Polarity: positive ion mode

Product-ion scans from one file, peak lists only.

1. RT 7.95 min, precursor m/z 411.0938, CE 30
53.995	2
58.954	2
71.058	2
72.907	1
82.067	2
106.917	1
123.953	2
126.897	2
143.944	2
150.887	2
161.808	2
164.866	2
176.805	2
192.908	2
209.205	2
209.207	2
221.001	2
247.083	2
411.094	100

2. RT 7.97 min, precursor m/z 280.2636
280.264	100

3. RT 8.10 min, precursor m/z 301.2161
301.216	100

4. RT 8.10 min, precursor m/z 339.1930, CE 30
83.958	2
111.847	2
116.972	5
166.893	2
174.990	5
177.006	3
185.915	2
189.006	5
197.011	3
238.853	2
259.299	2
275.880	2
293.125	3
298.131	3
300.915	2
316.142	7
321.182	13
339.193	100

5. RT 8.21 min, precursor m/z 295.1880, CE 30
55.067	6
57.071	8
57.931	6
60.005	6
64.011	7
68.046	8
68.887	6
68.970	6
70.093	6
77.008	6
78.970	6
81.070	6
96.970	6
123.872	6
127.134	5
142.067	6
153.953	7
208.809	6
249.258	7
251.094	8
267.233	7
275.885	8
295.188	100

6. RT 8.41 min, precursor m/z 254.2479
254.248	100

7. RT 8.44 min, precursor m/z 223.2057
223.206	100

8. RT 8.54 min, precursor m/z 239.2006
238.199	20
239.201	100

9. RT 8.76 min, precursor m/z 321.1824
321.182	100

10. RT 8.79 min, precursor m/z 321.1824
321.182	100

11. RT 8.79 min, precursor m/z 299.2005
299.201	100

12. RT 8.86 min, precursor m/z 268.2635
268.264	100

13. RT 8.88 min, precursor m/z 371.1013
371.101	100

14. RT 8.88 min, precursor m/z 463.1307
463.131	100

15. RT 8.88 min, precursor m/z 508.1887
508.189	100

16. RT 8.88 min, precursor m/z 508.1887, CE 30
55.965	56
61.930	42
84.050	49
100.072	57
110.028	48
111.079	53
166.876	52
202.116	51
202.812	51
209.200	100
209.210	58
227.967	56
239.170	50
244.988	47
262.187	51
296.867	47
329.244	46
349.982	56
362.032	50
415.292	60
447.385	51
498.364	49

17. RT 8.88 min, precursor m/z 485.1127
485.113	100

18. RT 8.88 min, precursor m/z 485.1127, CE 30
53.901	4
62.961	1
64.001	1
68.968	1
70.913	1
122.066	1
143.894	1
154.010	1
160.823	1
193.160	1
202.252	1
207.108	1
209.203	1
209.208	2
232.239	1
271.717	1
278.793	1
302.853	1
306.073	1
315.927	1
321.699	1
392.152	1
406.039	1
415.739	1
416.054	1
420.371	1
433.720	1
485.112	100

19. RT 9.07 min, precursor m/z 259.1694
259.169	100

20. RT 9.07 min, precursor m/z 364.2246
364.225	100

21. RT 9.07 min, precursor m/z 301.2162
301.216	100

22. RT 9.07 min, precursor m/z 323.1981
323.198	100

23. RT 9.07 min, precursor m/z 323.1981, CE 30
80.798	1
323.198	100

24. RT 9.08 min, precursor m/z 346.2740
346.274	100

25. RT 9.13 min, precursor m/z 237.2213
237.221	100

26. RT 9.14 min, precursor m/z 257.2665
256.264	100
257.266	17

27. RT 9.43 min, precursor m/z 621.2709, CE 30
51.044	4
52.975	4
57.002	4
69.029	6
108.855	4
108.922	4
117.127	5
118.083	4
125.025	5
168.043	6
196.146	5
287.230	5
291.773	6
355.310	5
380.337	4
396.806	5
426.282	6
446.209	7
447.216	6
475.214	6
494.123	4
505.788	5
532.076	5
533.253	10
561.248	18
621.270	100

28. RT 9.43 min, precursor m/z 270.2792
270.279	100

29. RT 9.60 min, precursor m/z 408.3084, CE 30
55.051	13
70.924	19
81.019	100
89.060	22
89.913	16
94.027	17
109.899	16
181.817	15
195.123	33
196.784	15
236.162	27
250.178	57
270.231	17
285.066	15
303.276	14

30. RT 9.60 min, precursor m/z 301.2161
301.216	100

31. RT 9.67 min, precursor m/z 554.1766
554.177	100

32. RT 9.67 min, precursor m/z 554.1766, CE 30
68.060	13
73.047	26
86.881	10
91.058	88
116.869	10
154.024	10
167.056	11
176.932	11
223.063	63
225.043	42
269.117	13
285.010	56
297.081	12
299.062	45
324.956	10
326.182	10
344.734	11
353.134	18
355.070	67
371.101	100
373.081	10
375.041	10
415.280	10
422.794	10
431.057	11
465.459	11
474.042	11
506.610	10

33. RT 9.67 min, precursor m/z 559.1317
559.132	100

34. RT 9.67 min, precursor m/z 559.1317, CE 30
70.965	1
80.948	1
97.987	1
122.898	1
125.108	1
126.985	1
131.035	1
138.050	1
186.128	1
193.216	1
206.151	1
209.197	2
209.200	2
209.203	2
209.205	2
209.208	2
209.209	1
248.305	1
281.828	1
308.830	1
346.429	1
370.968	1
400.712	1
507.492	1
509.680	1
512.459	1
527.004	1
559.131	100

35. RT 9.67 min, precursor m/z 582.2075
582.208	100

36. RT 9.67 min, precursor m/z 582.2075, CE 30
59.051	28
68.962	31
81.023	28
90.960	29
96.051	28
106.864	28
124.975	30
141.183	30
169.163	28
209.205	67
209.208	29
210.128	30
215.804	29
223.064	28
232.863	29
250.930	29
279.922	31
304.228	28
344.756	31
355.066	28
355.070	34
371.101	100
393.325	32
461.542	29
491.082	34
533.095	28
544.838	28
574.963	29

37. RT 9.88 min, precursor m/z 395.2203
395.220	100

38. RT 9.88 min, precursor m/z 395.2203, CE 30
76.080	24
86.066	22
89.108	23
116.972	41
116.985	31
121.957	26
134.995	24
171.120	23
173.011	27
174.990	90
177.006	58
189.006	91
191.022	27
197.202	33
203.021	39
236.978	24
244.159	24
252.736	23
284.058	23
311.963	27
317.890	24
331.176	28
331.178	72
349.188	100
367.199	46
372.205	35
372.207	26
373.184	23

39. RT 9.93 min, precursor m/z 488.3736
488.374	100

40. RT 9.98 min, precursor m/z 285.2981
284.295	100
285.298	20

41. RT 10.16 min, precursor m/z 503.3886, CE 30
68.970	4
101.882	4
105.143	4
110.113	4
131.166	4
175.068	4
185.023	4
202.761	4
209.199	5
209.209	4
218.101	4
224.838	4
231.871	4
253.744	4
254.170	4
266.798	4
286.014	4
295.942	5
320.050	4
336.663	4
339.232	5
344.203	4
351.231	12
416.991	4
419.294	5
478.890	4
488.032	5
503.388	100

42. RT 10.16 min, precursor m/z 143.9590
143.959	100

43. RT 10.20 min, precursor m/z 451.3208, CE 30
53.913	4
62.042	5
69.070	4
76.884	4
123.117	6
243.136	4
290.724	5
327.230	24
339.231	22
353.250	5
367.263	8
384.876	6
423.325	100
451.320	15

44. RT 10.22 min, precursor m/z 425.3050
425.305	100

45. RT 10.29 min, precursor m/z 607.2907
606.284	48
607.291	100

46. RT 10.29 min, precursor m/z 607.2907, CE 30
68.973	6
109.965	6
146.182	6
149.946	6
157.100	6
209.203	9
209.207	10
216.026	6
223.794	7
296.162	6
299.776	7
301.896	6
333.197	6
370.099	6
403.171	6
460.222	7
460.224	13
461.230	9
461.234	9
462.898	6
488.978	7
499.027	6
539.076	7
547.269	24
547.806	7
548.273	7
569.344	6
607.291	100

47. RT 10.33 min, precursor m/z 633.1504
633.150	100

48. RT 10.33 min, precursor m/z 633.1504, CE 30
59.957	2
68.053	2
77.073	1
89.902	2
96.921	2
127.845	1
132.068	1
140.146	2
176.843	2
185.944	1
221.036	2
285.114	2
293.824	1
308.351	2
316.919	2
329.146	2
374.446	2
422.381	2
439.312	1
457.057	2
478.517	2
492.593	1
500.744	2
517.620	2
556.380	2
558.461	2
621.194	2
633.150	100

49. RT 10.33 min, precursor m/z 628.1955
628.196	100

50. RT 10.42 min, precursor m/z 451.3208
451.321	100

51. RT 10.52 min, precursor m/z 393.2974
393.297	100
